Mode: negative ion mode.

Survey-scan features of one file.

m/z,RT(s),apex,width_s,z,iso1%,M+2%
1021.699,984,4.6e1,6,-,-,-
899.646,984,4.5e1,3,-,-,-
1035.682,984,4.2e1,7,-,-,-
818.604,984,3.8e1,5,-,-,-
805.593,984,3.5e1,9,-,-,-
829.609,984,2.9e1,4,-,-,-
877.636,984,2.7e1,11,-,-,-
724.573,984,1.8e1,4,-,-,-
855.636,984,1.8e1,5,-,-,-
606.202,984,1.7e1,3,-,-,-
155.870,984,1.7e1,6,-,-,-
700.503,985,4.0e1,4,-,-,-
136.864,985,3.9e1,9,-,-,-
945.659,985,3.5e1,6,-,-,-
914.655,985,3.0e1,4,-,-,-
1177.838,985,2.6e1,4,-,-,-
838.394,985,1.9e1,3,-,-,-
872.659,985,6.3e1,10,-,-,-
682.517,985,4.8e1,4,-,-,-
891.642,985,3.4e1,14,-,-,-
803.552,985,3.4e1,4,-,-,-
935.652,985,3.2e1,9,-,-,-
938.645,985,2.7e1,5,-,-,-
672.531,985,2.4e1,6,-,-,-
720.555,985,2.4e1,4,-,-,-
774.578,985,2.0e1,5,-,-,-
1027.568,985,1.6e1,7,-,-,-
509.345,986,4.7e1,4,-,-,-
925.656,986,3.2e1,5,-,-,-
913.635,986,3.0e1,5,-,-,-
862.601,986,2.8e1,4,-,-,-
201.800,986,2.3e1,3,-,-,-
153.872,986,2.3e1,9,-,-,-
141.867,986,2.2e1,8,-,-,-
656.154,986,1.4e1,4,-,-,-
144.923,986,3.5e1,33,-,-,-
1023.699,986,3.3e1,7,-,-,-
909.637,986,2.0e1,3,-,-,-
974.566,986,1.7e1,4,-,-,-
919.670,987,5.1e1,6,-,-,-
479.345,987,4.5e1,4,-,-,-
922.462,987,2.3e1,6,-,-,-
1014.532,987,2.2e1,5,-,-,-
740.322,987,2.2e1,4,-,-,-
795.598,987,4.1e1,9,-,-,-
200.857,987,3.4e1,12,-,-,-
867.594,987,2.7e1,9,-,-,-
865.594,988,5.7e1,6,-,-,-
671.511,988,4.9e1,3,-,-,-
890.649,988,4.3e1,7,-,-,-
865.578,988,5.0e1,3,-,-,-
830.613,988,2.7e1,8,-,-,-
833.617,989,5.7e1,7,-,-,-
721.529,989,3.4e1,5,-,-,-
827.584,989,3.4e1,5,-,-,-
325.190,989,3.0e1,4,-,-,-
656.514,989,6.2e1,8,-,-,-
829.594,989,4.7e1,4,-,-,-
802.602,989,3.1e1,5,-,-,-
913.643,989,3.0e1,4,-,-,-
1177.829,989,3.0e1,8,-,-,-
782.604,989,2.7e1,13,-,-,-
1012.510,989,1.9e1,3,-,-,-
783.565,989,1.4e1,4,-,-,-
934.679,990,3.2e1,9,-,-,-
528.450,990,2.5e1,3,-,-,-
945.650,990,3.8e1,3,-,-,-
866.589,990,3.5e1,6,-,-,-
953.651,990,2.5e1,6,-,-,-
1178.854,990,1.9e1,7,-,-,-
869.612,990,1.9e1,4,-,-,-
851.631,990,1.4e1,5,-,-,-
223.801,991,4.0e1,10,-,-,-
729.508,991,3.9e1,5,-,-,-
1005.683,991,3.2e1,4,-,-,-
793.584,991,2.6e1,5,-,-,-
264.169,991,2.4e1,4,-,-,-
806.603,991,2.2e1,5,-,-,-
921.641,991,4.3e1,5,-,-,-
949.648,991,2.8e1,7,-,-,-
293.184,991,2.6e1,6,-,-,-
909.639,991,1.9e1,4,-,-,-
172.829,991,1.6e1,4,-,-,-
875.641,992,5.1e1,10,-,-,-
1035.704,992,4.4e1,6,-,-,-
735.521,992,4.1e1,6,-,-,-
739.556,992,3.0e1,5,-,-,-
920.682,992,2.5e1,4,-,-,-
955.649,992,1.8e1,4,-,-,-
628.438,992,3.3e1,4,-,-,-
765.606,992,3.1e1,5,-,-,-
201.801,992,2.5e1,6,-,-,-
577.436,992,2.2e1,5,-,-,-
801.592,993,5.3e1,5,-,-,-
423.317,993,4.2e1,5,-,-,-
136.861,993,3.3e1,5,-,-,-
125.898,993,2.8e1,9,-,-,-
809.364,993,2.5e1,2,-,-,-
865.590,993,5.2e1,5,-,-,-
892.662,993,3.2e1,3,-,-,-
